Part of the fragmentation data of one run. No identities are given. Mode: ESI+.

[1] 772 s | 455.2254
123.043:100 137.060:46 181.086:56 183.063:31 197.081:52 209.080:87 223.096:36 237.112:55 267.121:53 453.246:41

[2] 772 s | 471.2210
123.043:100 137.058:49 181.085:41 193.084:37 197.082:34 209.079:75 223.097:29 237.108:30 255.122:31 267.121:45

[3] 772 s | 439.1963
123.044:100 163.075:38 177.090:41 179.069:38 181.086:38 193.086:43 209.080:72 235.131:36 237.109:46 267.121:52

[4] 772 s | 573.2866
123.044:85 137.059:52 181.085:100 195.100:46 197.080:49 209.079:50 237.110:69 255.121:80 311.147:43 329.158:90

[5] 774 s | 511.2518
123.043:100 137.059:42 181.085:81 193.087:51 197.079:41 209.080:66 237.110:47 267.122:69 295.153:49 511.255:42

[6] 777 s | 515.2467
123.043:100 137.059:38 181.085:64 183.064:43 195.100:46 197.079:50 209.080:54 237.109:49 255.122:70 267.122:37

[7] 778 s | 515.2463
123.043:100 137.058:51 181.086:63 183.065:47 195.101:43 197.080:68 209.079:42 237.111:44 255.122:74 267.121:40

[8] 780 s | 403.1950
123.043:74 137.059:18 181.084:28 183.065:36 197.080:37 211.094:22 255.121:100 269.135:20 329.157:21 347.255:19

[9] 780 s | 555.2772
123.044:100 137.058:40 181.084:84 193.086:53 195.099:47 197.079:61 209.081:47 237.112:72 255.121:37 295.153:48

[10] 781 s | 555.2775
123.042:100 137.057:63 181.085:91 195.100:40 197.080:51 209.080:50 237.111:68 251.128:52 255.122:40 295.153:47

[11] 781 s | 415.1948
123.043:59 137.059:27 181.085:31 183.063:25 197.079:25 209.080:100 223.101:34 255.121:51 267.119:23 415.194:25

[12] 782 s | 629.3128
123.043:56 137.059:38 181.085:66 195.101:33 197.081:37 209.080:50 255.122:49 325.163:34 329.158:100 341.158:37

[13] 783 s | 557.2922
123.044:100 137.059:54 179.069:52 181.085:97 195.100:87 197.081:64 209.079:56 237.111:61 255.122:67 295.152:59

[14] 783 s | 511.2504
123.044:100 137.059:42 181.085:65 193.085:60 197.080:37 209.080:100 237.111:59 267.122:62 509.267:57 511.253:37

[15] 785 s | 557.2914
123.043:99 137.058:54 181.085:100 195.101:53 197.079:42 209.080:56 237.111:46 255.122:50 295.153:45 557.297:47

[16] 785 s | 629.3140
123.043:77 137.059:49 181.085:51 195.102:46 197.079:43 209.079:50 311.148:42 313.164:42 323.148:41 329.159:100

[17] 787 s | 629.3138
123.043:100 137.060:44 181.085:62 183.064:46 197.081:55 209.081:68 237.111:41 255.122:54 313.164:42 329.158:69

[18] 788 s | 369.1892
123.042:37 137.060:28 181.085:45 183.064:36 197.079:23 209.080:100 223.098:39 237.112:69 367.174:25 369.189:42

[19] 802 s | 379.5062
97.065:8 115.960:100 123.083:9 139.006:11 144.959:12 172.990:19 229.926:8 246.922:8 247.931:9 373.971:11

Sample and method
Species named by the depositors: Homo sapiens
Acquired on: maXis II
Sample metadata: material: cowpea; food description: DAGBANTUYA
Data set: Foodomics - Workshop Dataset
Tags: Foodomics
Repository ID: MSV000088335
